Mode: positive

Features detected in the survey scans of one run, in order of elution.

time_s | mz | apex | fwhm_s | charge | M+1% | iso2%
934 | 158.961 | 3.3e1 | 6 | - | - | -
934 | 226.954 | 3.0e1 | 3 | - | - | -
934 | 715.686 | 2.2e1 | 6 | - | - | -
934 | 506.262 | 2.1e1 | 4 | - | - | -
934 | 101.964 | 1.4e1 | 8 | - | - | -
935 | 549.514 | 4.8e1 | 15 | - | - | -
935 | 561.520 | 3.7e1 | 7 | - | - | -
935 | 507.270 | 3.4e1 | 6 | - | - | -
935 | 465.262 | 2.1e1 | 8 | - | - | -
935 | 438.402 | 1.1e1 | 5 | - | - | -
935 | 539.537 | 5.1e1 | 12 | - | - | -
935 | 551.533 | 5.0e1 | 9 | - | - | -
935 | 600.542 | 4.8e1 | 5 | - | - | -
935 | 635.629 | 4.7e1 | 17 | - | - | -
935 | 533.488 | 2.9e1 | 5 | - | - | -
936 | 141.984 | 7.0e1 | 14 | - | - | -
936 | 630.591 | 6.0e1 | 5 | - | - | -
936 | 621.608 | 4.8e1 | 9 | - | - | -
936 | 614.560 | 4.8e1 | 5 | - | - | -
936 | 642.585 | 4.2e1 | 3 | - | - | -
936 | 243.882 | 3.3e1 | 3 | - | - | -
936 | 456.452 | 2.7e1 | 6 | - | - | -
936 | 471.340 | 2.5e1 | 10 | - | - | -
936 | 452.432 | 1.7e1 | 4 | - | - | -
936 | 747.754 | 1.5e1 | 4 | - | - | -
936 | 490.453 | 1.4e1 | 4 | - | - | -
936 | 752.710 | 1.1e1 | 5 | - | - | -
936 | 690.682 | 5.0e1 | 13 | - | - | -
936 | 186.978 | 4.6e1 | 7 | - | - | -
936 | 666.677 | 3.9e1 | 5 | - | - | -
936 | 518.458 | 3.7e1 | 6 | - | - | -
936 | 625.634 | 3.4e1 | 3 | - | - | -
936 | 675.643 | 3.4e1 | 5 | - | - | -
936 | 466.434 | 2.9e1 | 7 | - | - | -
936 | 245.879 | 1.7e1 | 7 | - | - | -
936 | 719.722 | 1.7e1 | 5 | - | - | -
937 | 662.648 | 7.1e1 | 24 | - | - | -
937 | 512.514 | 6.3e1 | 20 | - | - | -
937 | 494.470 | 5.6e1 | 22 | - | - | -
937 | 704.686 | 4.3e1 | 14 | - | - | -
937 | 619.588 | 4.2e1 | 12 | - | - | -
937 | 413.264 | 3.6e1 | 5 | - | - | -
937 | 497.473 | 2.7e1 | 6 | - | - | -
937 | 671.619 | 2.5e1 | 8 | - | - | -
937 | 710.661 | 2.2e1 | 5 | - | - | -
937 | 102.090 | 1.7e1 | 5 | - | - | -
937 | 702.677 | 3.4e1 | 4 | - | - | -
937 | 573.520 | 2.4e1 | 4 | - | - | -
937 | 694.720 | 2.1e1 | 6 | - | - | -
937 | 768.708 | 1.6e1 | 5 | - | - | -
937 | 136.019 | 1.5e1 | 8 | - | - | -
937 | 100.961 | 1.4e1 | 10 | - | - | -
937 | 554.417 | 1.0e1 | 2 | - | - | -
938 | 631.593 | 4.6e1 | 4 | - | - | -
938 | 142.994 | 2.9e1 | 4 | - | - | -
938 | 730.705 | 2.7e1 | 4 | - | - | -
938 | 507.463 | 1.9e1 | 5 | - | - | -
938 | 646.611 | 6.7e1 | 5 | - | - | -
938 | 112.517 | 5.6e1 | 7 | - | - | -
938 | 532.484 | 5.6e1 | 16 | - | - | -
938 | 628.573 | 5.0e1 | 12 | - | - | -
938 | 589.542 | 4.6e1 | 8 | - | - | -
938 | 670.612 | 3.2e1 | 4 | - | - | -
938 | 583.599 | 2.8e1 | 6 | - | - | -
938 | 685.639 | 2.3e1 | 5 | - | - | -
938 | 571.589 | 1.6e1 | 3 | - | - | -
938 | 491.425 | 1.2e1 | 4 | - | - | -
939 | 586.527 | 5.1e1 | 13 | - | - | -
939 | 651.650 | 4.8e1 | 7 | - | - | -
939 | 547.498 | 3.6e1 | 6 | - | - | -
939 | 667.672 | 3.5e1 | 9 | - | - | -
939 | 660.634 | 6.6e1 | 10 | - | - | -
940 | 549.525 | 4.9e1 | 6 | - | - | -
940 | 677.660 | 3.2e1 | 3 | - | - | -
940 | 691.675 | 2.5e1 | 5 | - | - | -
940 | 553.542 | 5.8e1 | 5 | - | - | -
940 | 541.533 | 4.9e1 | 3 | - | - | -
940 | 612.534 | 4.2e1 | 6 | - | - | -
940 | 617.573 | 3.8e1 | 4 | - | - | -
940 | 631.599 | 3.4e1 | 3 | - | - | -
940 | 707.724 | 1.3e1 | 5 | - | - | -
940 | 762.750 | 1.3e1 | 4 | - | - | -
941 | 520.480 | 6.4e1 | 9 | - | - | -
941 | 714.678 | 3.4e1 | 7 | - | - | -
941 | 341.268 | 1.6e1 | 8 | - | - | -
941 | 644.608 | 6.2e1 | 11 | - | - | -
941 | 555.556 | 5.5e1 | 15 | - | - | -
941 | 399.302 | 1.1e1 | 4 | - | - | -
942 | 561.507 | 4.4e1 | 14 | - | - | -
942 | 484.476 | 4.4e1 | 7 | - | - | -
942 | 482.464 | 4.3e1 | 4 | - | - | -
942 | 706.711 | 3.3e1 | 6 | - | - | -
942 | 679.671 | 3.2e1 | 3 | - | - | -
942 | 142.990 | 3.0e1 | 6 | - | - | -
942 | 558.494 | 2.9e1 | 4 | - | - | -
942 | 730.717 | 2.5e1 | 16 | - | - | -
942 | 458.462 | 2.3e1 | 7 | - | - | -
942 | 748.750 | 1.9e1 | 6 | - | - | -
942 | 557.582 | 1.7e1 | 6 | - | - | -
942 | 593.572 | 6.7e1 | 7 | - | - | -
942 | 638.646 | 5.9e1 | 3 | - | - | -
942 | 496.479 | 5.4e1 | 5 | - | - | -
942 | 556.564 | 5.1e1 | 6 | - | - | -
942 | 652.665 | 5.0e1 | 5 | - | - | -
942 | 663.651 | 3.3e1 | 5 | - | - | -
942 | 698.655 | 2.9e1 | 4 | - | - | -
942 | 517.452 | 1.2e1 | 6 | - | - | -
942 | 479.426 | 1.1e1 | 5 | - | - | -
943 | 539.528 | 5.4e1 | 14 | - | - | -
943 | 595.603 | 5.3e1 | 4 | - | - | -
943 | 575.536 | 4.8e1 | 5 | - | - | -
943 | 584.497 | 3.4e1 | 10 | - | - | -
943 | 442.437 | 1.8e1 | 11 | - | - | -
943 | 471.484 | 1.3e1 | 5 | - | - | -
943 | 129.986 | 1.0e1 | 7 | - | - | -
943 | 157.085 | 4.8e1 | 8 | - | - | -
943 | 541.542 | 4.2e1 | 15 | - | - | -
943 | 619.588 | 4.1e1 | 4 | - | - | -
943 | 561.526 | 3.3e1 | 5 | - | - | -
943 | 684.645 | 3.1e1 | 5 | - | - | -
943 | 716.706 | 3.1e1 | 4 | - | - | -
943 | 533.481 | 2.8e1 | 5 | - | - | -
943 | 454.441 | 2.0e1 | 8 | - | - | -
943 | 487.360 | 1.5e1 | 6 | - | - | -
944 | 565.551 | 6.8e1 | 11 | - | - | -
944 | 600.542 | 5.8e1 | 12 | - | - | -
944 | 581.573 | 5.7e1 | 8 | - | - | -
944 | 601.528 | 3.7e1 | 7 | - | - | -
944 | 643.606 | 3.0e1 | 6 | - | - | -
944 | 691.694 | 2.7e1 | 5 | - | - | -
944 | 724.665 | 1.9e1 | 7 | - | - | -
944 | 481.441 | 1.6e1 | 3 | - | - | -
944 | 563.532 | 5.5e1 | 19 | - | - | -
944 | 621.605 | 5.4e1 | 8 | - | - | -
944 | 572.517 | 5.3e1 | 5 | - | - | -
944 | 583.589 | 4.4e1 | 6 | - | - | -
944 | 637.637 | 4.4e1 | 5 | - | - | -
944 | 570.579 | 4.3e1 | 4 | - | - | -
944 | 484.487 | 4.1e1 | 4 | - | - | -
944 | 587.535 | 3.5e1 | 4 | - | - | -
944 | 611.630 | 3.4e1 | 5 | - | - | -
944 | 530.475 | 3.4e1 | 6 | - | - | -
944 | 645.604 | 3.4e1 | 6 | - | - | -
944 | 573.410 | 3.1e1 | 3 | - | - | -
944 | 497.481 | 2.5e1 | 6 | - | - | -
944 | 471.321 | 1.5e1 | 5 | - | - | -
945 | 577.547 | 6.3e1 | 26 | - | - | -
945 | 339.336 | 3.7e1 | 6 | - | - | -
945 | 480.449 | 3.7e1 | 6 | - | - | -
945 | 500.522 | 2.6e1 | 7 | - | - | -
945 | 465.265 | 1.6e1 | 4 | - | - | -
945 | 520.484 | 6.3e1 | 22 | - | - | -
945 | 674.648 | 5.7e1 | 8 | - | - | -
945 | 537.507 | 4.4e1 | 4 | - | - | -
945 | 527.540 | 3.1e1 | 4 | - | - | -
945 | 136.021 | 2.3e1 | 4 | - | - | -
945 | 545.488 | 2.0e1 | 4 | - | - | -
945 | 464.416 | 1.9e1 | 5 | - | - | -
945 | 469.455 | 1.2e1 | 6 | - | - | -
946 | 553.547 | 6.3e1 | 14 | - | - | -
946 | 615.564 | 3.8e1 | 6 | - | - | -
946 | 726.672 | 2.0e1 | 3 | - | - | -
946 | 628.565 | 4.9e1 | 7 | - | - | -
946 | 518.464 | 4.4e1 | 4 | 1 | 44 | -
946 | 626.555 | 4.1e1 | 6 | - | - | -
946 | 680.695 | 3.2e1 | 4 | - | - | -
946 | 728.703 | 2.4e1 | 4 | - | - | -
946 | 738.707 | 1.5e1 | 5 | - | - | -
946 | 554.416 | 1.5e1 | 5 | - | - | -
947 | 670.624 | 4.1e1 | 10 | - | - | -
947 | 583.601 | 4.0e1 | 3 | - | - | -
947 | 495.472 | 2.6e1 | 6 | - | - | -
947 | 679.678 | 2.5e1 | 3 | - | - | -
947 | 687.658 | 2.4e1 | 5 | - | - | -
947 | 740.689 | 2.2e1 | 4 | - | - | -
947 | 756.733 | 1.9e1 | 4 | - | - | -
947 | 744.729 | 1.7e1 | 7 | - | - | -
947 | 565.538 | 6.2e1 | 5 | - | - | -
947 | 532.483 | 5.6e1 | 19 | - | - | -
947 | 649.638 | 5.3e1 | 5 | - | - | -
947 | 609.607 | 5.3e1 | 27 | - | - | -
947 | 647.630 | 5.0e1 | 3 | - | - | -
947 | 157.081 | 4.5e1 | 6 | - | - | -
947 | 541.551 | 4.1e1 | 9 | - | - | -
947 | 521.485 | 3.4e1 | 8 | - | - | -
947 | 165.990 | 2.3e1 | 2 | - | - | -
948 | 664.656 | 6.5e1 | 8 | - | - | -
948 | 496.482 | 6.0e1 | 3 | - | - | -
948 | 623.630 | 5.9e1 | 5 | - | - | -
948 | 676.671 | 5.9e1 | 5 | - | - | -
948 | 688.667 | 4.8e1 | 6 | - | - | -
948 | 112.515 | 4.4e1 | 16 | - | - | -
948 | 509.488 | 3.7e1 | 10 | - | - | -
948 | 651.652 | 3.6e1 | 5 | - | - | -
948 | 453.778 | 1.4e1 | 9 | - | - | -
948 | 586.532 | 5.4e1 | 8 | - | - | -
948 | 546.493 | 5.2e1 | 5 | - | - | -
948 | 505.258 | 4.6e1 | 3 | - | - | -
948 | 523.493 | 4.4e1 | 4 | - | - | -
948 | 625.637 | 4.2e1 | 9 | - | - | -
948 | 714.681 | 3.2e1 | 4 | - | - | -
948 | 504.452 | 3.1e1 | 17 | - | - | -
948 | 143.069 | 2.1e1 | 7 | - | - | -
948 | 101.009 | 2.1e1 | 7 | - | - | -
949 | 144.982 | 7.3e1 | 52 | - | - | -
949 | 593.576 | 6.7e1 | 5 | - | - | -
949 | 674.655 | 6.6e1 | 7 | - | - | -
949 | 551.533 | 6.4e1 | 25 | - | - | -
949 | 598.620 | 3.5e1 | 5 | - | - | -
949 | 707.710 | 1.8e1 | 4 | - | - | -
949 | 644.611 | 6.3e1 | 5 | - | - | -
949 | 395.220 | 4.1e1 | 4 | - | - | -
949 | 499.491 | 2.3e1 | 6 | - | - | -
949 | 485.501 | 1.8e1 | 4 | - | - | -
950 | 633.600 | 4.7e1 | 8 | - | - | -
950 | 598.516 | 4.4e1 | 5 | - | - | -
950 | 645.612 | 4.3e1 | 3 | - | - | -
950 | 112.518 | 3.7e1 | 10 | - | - | -
950 | 158.964 | 3.4e1 | 20 | - | - | -
950 | 629.570 | 3.2e1 | 9 | - | - | -
950 | 734.744 | 2.0e1 | 5 | - | - | -
950 | 557.570 | 1.9e1 | 4 | - | - | -
950 | 711.675 | 1.5e1 | 6 | - | - | -
950 | 129.991 | 1.5e1 | 7 | - | - | -
950 | 614.558 | 6.7e1 | 31 | - | - | -
950 | 226.951 | 6.2e1 | 15 | - | - | -
950 | 617.575 | 5.8e1 | 9 | - | - | -
950 | 569.574 | 5.6e1 | 6 | - | - | -
950 | 659.634 | 4.0e1 | 5 | - | - | -
950 | 529.378 | 3.6e1 | 5 | - | - | -
950 | 694.711 | 3.3e1 | 6 | - | - | -
950 | 693.699 | 2.5e1 | 4 | - | - | -
950 | 519.455 | 2.4e1 | 3 | - | - | -
950 | 320.861 | 1.2e1 | 4 | - | - | -
951 | 546.499 | 6.8e1 | 28 | - | - | -
951 | 605.576 | 6.4e1 | 17 | - | - | -
951 | 482.470 | 5.4e1 | 12 | - | - | -
951 | 535.498 | 5.1e1 | 24 | - | - | -
951 | 494.459 | 5.1e1 | 9 | - | - | -
951 | 696.661 | 3.5e1 | 5 | - | - | -
951 | 671.619 | 3.0e1 | 7 | - | - | -
951 | 223.990 | 2.8e1 | 7 | - | - | -
951 | 500.517 | 2.7e1 | 11 | - | - | -
951 | 243.883 | 2.6e1 | 9 | - | - | -
951 | 471.331 | 2.3e1 | 6 | - | - | -
951 | 170.092 | 1.1e1 | 7 | - | - | -
951 | 595.592 | 6.1e1 | 3 | - | - | -
951 | 498.499 | 5.9e1 | 21 | - | - | -
951 | 656.609 | 5.5e1 | 15 | - | - | -
951 | 505.253 | 3.7e1 | 9 | - | - | -
951 | 716.698 | 3.6e1 | 7 | - | - | -
952 | 581.574 | 7.0e1 | 5 | - | - | -
952 | 619.593 | 5.7e1 | 10 | - | - | -
952 | 589.549 | 5.5e1 | 17 | - | - | -
952 | 563.540 | 5.3e1 | 11 | - | - | -
952 | 661.624 | 4.5e1 | 5 | - | - | -
952 | 407.328 | 4.3e1 | 7 | - | - | -
952 | 597.598 | 4.2e1 | 3 | - | - | -
952 | 684.626 | 3.6e1 | 5 | - | - | -
952 | 573.517 | 3.6e1 | 7 | - | - | -
952 | 513.517 | 3.2e1 | 18 | - | - | -
952 | 533.489 | 3.0e1 | 12 | - | - | -
952 | 430.902 | 2.6e1 | 5 | - | - | -
952 | 603.555 | 5.2e1 | 4 | - | - | -
952 | 441.314 | 5.0e1 | 7 | - | - | -
952 | 157.086 | 4.9e1 | 4 | - | - | -
952 | 626.606 | 4.7e1 | 5 | - | - | -
952 | 484.482 | 4.6e1 | 7 | - | - | -
952 | 684.639 | 4.4e1 | 6 | 1 | 50 | -
952 | 492.450 | 3.5e1 | 14 | - | - | -
952 | 627.568 | 3.0e1 | 5 | - | - | -
953 | 663.660 | 4.2e1 | 8 | - | - | -
953 | 601.546 | 3.5e1 | 5 | - | - | -
953 | 689.667 | 3.4e1 | 9 | - | - | -
953 | 712.667 | 3.1e1 | 4 | - | - | -
953 | 505.443 | 2.0e1 | 3 | - | - | -
953 | 768.720 | 1.6e1 | 4 | - | - | -
953 | 449.365 | 1.6e1 | 4 | - | - | -
953 | 736.756 | 1.4e1 | 5 | - | - | -
953 | 186.150 | 1.3e1 | 14 | - | - | -
953 | 565.551 | 6.8e1 | 6 | - | - | -
953 | 672.634 | 5.5e1 | 34 | - | - | -
953 | 623.619 | 5.3e1 | 5 | - | - | -
953 | 542.552 | 4.9e1 | 7 | - | - | -
953 | 521.483 | 4.4e1 | 15 | - | - | -
953 | 598.617 | 4.3e1 | 8 | - | - | -
953 | 718.707 | 4.0e1 | 6 | - | - | -
953 | 665.665 | 3.8e1 | 4 | - | - | -
953 | 485.339 | 3.8e1 | 6 | - | - | -
953 | 497.480 | 2.7e1 | 5 | - | - | -
953 | 101.506 | 1.8e1 | 15 | - | - | -
953 | 136.023 | 1.6e1 | 3 | - | - | -
954 | 506.469 | 5.0e1 | 13 | - | - | -
954 | 583.591 | 4.5e1 | 8 | - | - | -
954 | 651.660 | 4.4e1 | 7 | - | - | -
954 | 699.648 | 3.0e1 | 4 | - | - | -
954 | 726.686 | 2.9e1 | 5 | - | - | -
954 | 485.492 | 2.2e1 | 8 | - | - | -
954 | 674.643 | 5.6e1 | 5 | - | - | -
954 | 542.565 | 5.2e1 | 10 | - | - | -
954 | 586.522 | 4.5e1 | 3 | - | - | -
954 | 587.529 | 4.1e1 | 5 | - | - | -
954 | 407.337 | 3.6e1 | 8 | - | - | -
954 | 469.457 | 1.5e1 | 2 | - | - | -
954 | 498.904 | 1.5e1 | 6 | - | - | -
955 | 676.671 | 6.8e1 | 4 | - | - | -
955 | 226.948 | 5.6e1 | 9 | - | - | -
955 | 611.610 | 4.6e1 | 5 | - | - | -
955 | 714.686 | 4.0e1 | 5 | - | - | -
955 | 684.645 | 3.4e1 | 3 | - | - | -
955 | 701.656 | 2.8e1 | 5 | - | - | -
955 | 735.737 | 1.5e1 | 5 | - | - | -
955 | 621.603 | 6.0e1 | 6 | - | - | -
955 | 600.551 | 5.6e1 | 7 | - | - | -
955 | 649.636 | 4.7e1 | 7 | - | - | -
955 | 679.680 | 3.0e1 | 4 | - | - | -
955 | 530.474 | 2.5e1 | 5 | - | - | -
955 | 497.495 | 2.3e1 | 4 | - | - | -
955 | 306.898 | 1.5e1 | 12 | - | - | -
956 | 226.957 | 6.9e1 | 5 | - | - | -
956 | 668.619 | 4.4e1 | 4 | 1 | 60 | -
956 | 597.616 | 4.1e1 | 6 | - | - | -
956 | 691.674 | 3.7e1 | 5 | - | - | -
956 | 514.530 | 3.6e1 | 7 | - | - | -
956 | 186.981 | 2.9e1 | 4 | - | - | -
956 | 727.684 | 1.9e1 | 5 | - | - | -
956 | 733.707 | 1.5e1 | 3 | - | - | -
956 | 634.888 | 1.4e1 | 5 | - | - | -
956 | 512.513 | 6.7e1 | 13 | - | - | -
956 | 484.478 | 4.9e1 | 8 | - | - | -
956 | 383.297 | 4.4e1 | 5 | - | - | -
956 | 702.675 | 4.4e1 | 7 | - | - | -
956 | 643.599 | 4.2e1 | 5 | - | - | -
956 | 103.956 | 2.2e1 | 27 | - | - | -
956 | 764.731 | 1.9e1 | 8 | - | - | -
957 | 553.550 | 6.3e1 | 9 | - | - | -
957 | 705.683 | 2.6e1 | 3 | - | - | -
957 | 485.344 | 2.6e1 | 4 | - | - | -
957 | 490.438 | 2.1e1 | 8 | - | - | -
957 | 481.444 | 1.8e1 | 8 | - | - | -
957 | 452.416 | 1.5e1 | 3 | - | - | -
957 | 506.460 | 4.9e1 | 4 | - | - | -
957 | 667.686 | 2.9e1 | 5 | - | - | -
958 | 664.657 | 7.0e1 | 4 | - | - | -
958 | 586.529 | 5.3e1 | 11 | - | - | -
958 | 563.530 | 5.3e1 | 7 | - | - | -
958 | 441.324 | 5.0e1 | 6 | - | - | -
958 | 575.533 | 4.6e1 | 5 | - | - | -
958 | 140.997 | 4.0e1 | 3 | - | - | -
958 | 573.506 | 3.5e1 | 6 | - | - | -
958 | 605.570 | 6.3e1 | 3 | - | - | -
958 | 619.584 | 5.7e1 | 6 | - | - | -
958 | 539.532 | 5.5e1 | 17 | - | - | -
958 | 645.600 | 5.3e1 | 8 | - | - | -
958 | 626.567 | 5.1e1 | 3 | - | - | -
958 | 518.466 | 4.5e1 | 6 | - | - | -
958 | 523.505 | 3.8e1 | 3 | - | - | -
958 | 544.477 | 3.3e1 | 5 | - | - | -
958 | 223.986 | 2.2e1 | 8 | - | - | -
958 | 165.991 | 1.4e1 | 8 | - | - | -
959 | 658.620 | 6.9e1 | 28 | - | - | -
959 | 642.587 | 5.7e1 | 10 | - | - | -
959 | 625.626 | 4.7e1 | 5 | - | - | -
959 | 285.289 | 2.0e1 | 4 | - | - | -
959 | 635.621 | 5.7e1 | 8 | - | - | -
959 | 631.583 | 4.9e1 | 3 | - | - | -
959 | 482.471 | 4.1e1 | 10 | - | - | -
959 | 547.491 | 3.2e1 | 5 | - | - | -
959 | 673.625 | 2.8e1 | 4 | - | - | -
960 | 397.292 | 5.3e1 | 8 | - | - | -
960 | 157.084 | 4.9e1 | 12 | - | - | -
960 | 649.640 | 4.6e1 | 5 | - | - | -
960 | 111.521 | 4.5e1 | 8 | - | - | -
960 | 684.632 | 4.3e1 | 4 | - | - | -
960 | 700.658 | 3.8e1 | 6 | - | - | -
960 | 657.615 | 3.6e1 | 3 | - | - | -
960 | 129.990 | 2.3e1 | 10 | - | - | -
960 | 471.481 | 1.4e1 | 4 | - | - | -
960 | 633.609 | 5.4e1 | 18 | - | - | -
960 | 692.697 | 4.8e1 | 20 | - | - | -
960 | 541.558 | 3.4e1 | 7 | - | - | -
960 | 145.958 | 3.2e1 | 8 | - | - | -
960 | 186.978 | 3.0e1 | 6 | - | - | -
960 | 511.504 | 2.9e1 | 4 | - | - | -
960 | 732.731 | 2.0e1 | 4 | - | - | -
960 | 741.684 | 1.4e1 | 7 | - | - | -
961 | 496.483 | 6.6e1 | 18 | - | - | -
961 | 143.959 | 5.8e1 | 24 | - | - | -
961 | 600.554 | 5.7e1 | 7 | - | - | -
961 | 555.563 | 5.4e1 | 12 | - | - | -
961 | 617.581 | 5.2e1 | 9 | - | - | -
961 | 577.552 | 5.1e1 | 5 | - | - | -
961 | 629.577 | 4.3e1 | 5 | - | - | -
961 | 430.923 | 3.8e1 | 4 | - | - | -
961 | 383.300 | 3.7e1 | 3 | - | - | -
961 | 497.475 | 3.0e1 | 8 | - | - | -
961 | 499.504 | 2.7e1 | 5 | - | - | -
961 | 726.691 | 2.2e1 | 7 | - | - | -
961 | 454.443 | 1.8e1 | 5 | - | - | -
961 | 768.734 | 1.6e1 | 4 | - | - | -
